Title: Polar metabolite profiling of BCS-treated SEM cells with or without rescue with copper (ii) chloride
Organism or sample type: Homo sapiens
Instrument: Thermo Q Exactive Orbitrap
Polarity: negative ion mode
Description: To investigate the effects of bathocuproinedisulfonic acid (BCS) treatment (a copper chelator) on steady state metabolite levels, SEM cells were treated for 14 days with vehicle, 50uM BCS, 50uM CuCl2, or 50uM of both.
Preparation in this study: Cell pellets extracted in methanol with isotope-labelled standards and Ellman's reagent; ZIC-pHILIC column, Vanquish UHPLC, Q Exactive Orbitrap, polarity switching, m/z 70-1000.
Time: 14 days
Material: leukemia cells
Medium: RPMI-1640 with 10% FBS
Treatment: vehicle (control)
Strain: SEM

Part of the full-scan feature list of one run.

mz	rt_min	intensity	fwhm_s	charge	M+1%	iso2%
179.020	10.22	2.4e5	16	-	-	-
185.046	10.22	1.9e5	18	-	-	-
417.049	10.22	1.5e5	12	-	-	-
239.020	10.22	1.2e5	11	-	-	-
448.005	10.22	1.2e5	18	-	-	-
380.053	10.22	1.1e5	12	-	-	-
142.999	10.22	1.1e5	10	-	-	-
163.077	10.22	1.0e5	16	-	-	-
351.038	10.24	1.1e5	24	-	-	-
217.035	10.25	1.8e6	24	-	-	-
303.035	10.25	3.5e5	12	2	34	-
177.041	10.25	1.4e5	35	-	-	-
189.041	10.25	1.4e5	29	-	-	-
137.036	10.25	1.3e5	39	-	-	-
168.991	10.25	1.2e5	7	-	-	-
361.018	10.27	1.9e5	10	-	-	-
91.022	10.27	1.8e6	169	-	-	-
613.143	10.27	5.5e5	9	1	25	5
628.059	10.27	4.9e5	10	1	20	-
390.982	10.27	2.4e5	37	1	20	-
183.103	10.27	1.2e5	497	-	-	-
372.971	10.29	2.2e5	24	1	14	-
157.014	10.30	4.5e5	12	-	-	-
88.004	10.30	1.8e5	130	-	-	-
481.541	10.30	1.3e5	11	-	-	-
313.004	10.30	1.3e5	33	-	-	-
169.016	10.30	1.0e5	44	-	-	-
173.009	10.32	4.5e5	20	-	-	-
341.073	10.32	3.7e5	34	1	16	-
453.090	10.32	1.3e5	35	-	-	-
381.543	10.32	1.2e5	11	-	-	-
232.055	10.32	9.8e4	8	-	-	-
175.025	10.35	3.1e5	18	-	-	-
251.041	10.35	2.7e5	36	-	-	-
311.062	10.35	1.5e5	14	-	-	-
173.046	10.35	1.4e5	30	-	-	-
456.009	10.35	1.1e5	9	-	-	-
481.039	10.37	2.6e5	11	1	15	-
247.031	10.37	2.4e5	12	-	-	-
154.981	10.37	1.4e6	12	-	-	-
